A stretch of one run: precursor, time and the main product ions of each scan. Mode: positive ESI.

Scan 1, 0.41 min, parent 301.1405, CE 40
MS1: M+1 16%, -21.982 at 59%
301.1438 999
283.0620 300
265.0526 135
190.9882 134
172.9791 70
284.0651 66
250.9170 59
266.0502 41
237.0607 37
216.0927 37
256.0536 33
111.0921 31
222.9231 30
238.0496 30
253.0536 29
169.0828 29
255.0692 28
191.9903 25
129.9444 20

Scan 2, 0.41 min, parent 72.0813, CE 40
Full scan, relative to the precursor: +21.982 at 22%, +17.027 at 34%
72.0812 999
55.0547 145
61.0110 23
57.0578 12
55.0183 10
62.9905 7
63.0232 7

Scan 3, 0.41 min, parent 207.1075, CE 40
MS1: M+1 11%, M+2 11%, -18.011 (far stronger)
90.9770 999
86.9931 564
147.0504 381
184.9696 378
68.9828 377
156.9752 366
105.0039 342
138.9642 200
202.9815 167
84.0810 148
179.9879 111

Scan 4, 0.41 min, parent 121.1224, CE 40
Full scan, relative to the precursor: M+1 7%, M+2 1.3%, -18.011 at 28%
93.0696 999
91.0540 915
101.1143 877

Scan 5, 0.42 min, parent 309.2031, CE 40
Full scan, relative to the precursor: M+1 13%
309.2031 999
80.9485 91
280.9043 87
303.0323 67
303.0993 51

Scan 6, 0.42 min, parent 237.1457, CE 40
237.1456 999
164.9285 118
52.6885 98
61.2200 97
235.5382 95
80.1476 93
52.6943 87
63.3764 80

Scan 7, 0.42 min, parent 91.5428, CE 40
73.0474 999
65.0387 156
71.0297 116
82.0140 84
75.0275 81

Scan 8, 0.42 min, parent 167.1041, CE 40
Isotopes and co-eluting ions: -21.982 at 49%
156.9760 999
145.0348 842
84.0812 608
105.9631 588
117.0402 446
88.9907 412
138.9646 276
149.0484 269
149.0241 260
68.9827 229
70.9804 221

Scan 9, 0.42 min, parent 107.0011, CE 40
70.9803 999
88.9908 842
107.0013 432
79.0545 373
80.1014 260

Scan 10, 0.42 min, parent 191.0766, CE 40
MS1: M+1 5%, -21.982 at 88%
191.0763 999
122.9244 123
88.9908 31
107.0012 23
70.9798 16
149.0476 11
105.9630 10
122.9038 5

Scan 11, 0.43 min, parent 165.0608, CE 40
62.9822 999
86.9932 41
96.9219 35
105.0026 30
68.9826 21

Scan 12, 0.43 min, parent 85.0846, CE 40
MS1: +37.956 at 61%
85.0848 999
71.0735 746
56.0502 177
57.0535 114

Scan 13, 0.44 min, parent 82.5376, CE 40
71.0296 999
62.0243 339
72.0283 117
55.0546 72
80.0348 44
78.0369 27
63.0230 22

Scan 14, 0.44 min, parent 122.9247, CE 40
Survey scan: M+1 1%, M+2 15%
100.0255 999
71.8585 790

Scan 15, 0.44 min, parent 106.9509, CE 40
60.0452 999

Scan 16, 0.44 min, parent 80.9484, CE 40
80.9483 999
79.0547 55

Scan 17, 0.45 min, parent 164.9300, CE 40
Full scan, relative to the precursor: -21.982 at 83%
164.9298 999
62.9823 375
96.9222 51

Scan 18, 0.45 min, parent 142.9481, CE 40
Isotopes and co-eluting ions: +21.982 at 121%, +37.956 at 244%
84.0812 999
124.9377 892
142.9485 545
56.8087 94

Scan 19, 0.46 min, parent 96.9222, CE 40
96.9221 999
97.0645 175

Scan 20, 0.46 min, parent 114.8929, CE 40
70.0656 999
114.8933 849
73.0474 101
91.0577 54
72.0812 45
74.0244 45

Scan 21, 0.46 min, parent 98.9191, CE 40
98.9193 999
80.9742 328
72.0449 217
81.0699 203
58.0655 198
65.0634 152

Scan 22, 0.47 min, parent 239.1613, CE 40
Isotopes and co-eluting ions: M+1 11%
180.9039 999
239.1624 775
112.8957 223
164.9306 103
131.1178 93
180.0032 48
216.2406 43
70.0657 37
196.0068 37
181.9584 33
84.0810 31

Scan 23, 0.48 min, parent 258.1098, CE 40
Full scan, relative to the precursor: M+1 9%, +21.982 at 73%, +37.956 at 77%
104.1072 999
258.1095 395
124.9998 234
86.0968 161
184.0732 122
60.0813 74
105.1108 44
98.9844 25

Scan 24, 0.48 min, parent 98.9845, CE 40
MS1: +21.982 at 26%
98.9844 999
80.9739 15
72.0448 12
81.0702 12
58.9956 7

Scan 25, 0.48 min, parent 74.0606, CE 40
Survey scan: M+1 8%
74.0605 999
56.0501 797
57.0340 452
71.0295 37
58.0377 20

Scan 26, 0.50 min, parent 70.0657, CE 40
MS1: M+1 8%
70.0656 999
68.0500 24

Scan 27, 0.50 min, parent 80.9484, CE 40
80.9483 999
79.0546 747
53.0391 237
54.0338 87
62.9905 57

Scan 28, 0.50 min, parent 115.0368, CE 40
70.0655 999

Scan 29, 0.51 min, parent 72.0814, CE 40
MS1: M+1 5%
55.0548 999
72.0812 818
57.0579 286
53.0391 49
56.0501 47
56.0582 39

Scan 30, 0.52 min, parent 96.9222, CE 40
96.9220 999
70.0654 249
79.0541 209
69.0709 190
55.0184 139
82.1010 122
70.0294 104
69.9080 95

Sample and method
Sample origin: Homo sapiens
MS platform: Thermo Orbitrap Exploris 120
Method: positive ion mode, C18
Material: whole blood
Sample: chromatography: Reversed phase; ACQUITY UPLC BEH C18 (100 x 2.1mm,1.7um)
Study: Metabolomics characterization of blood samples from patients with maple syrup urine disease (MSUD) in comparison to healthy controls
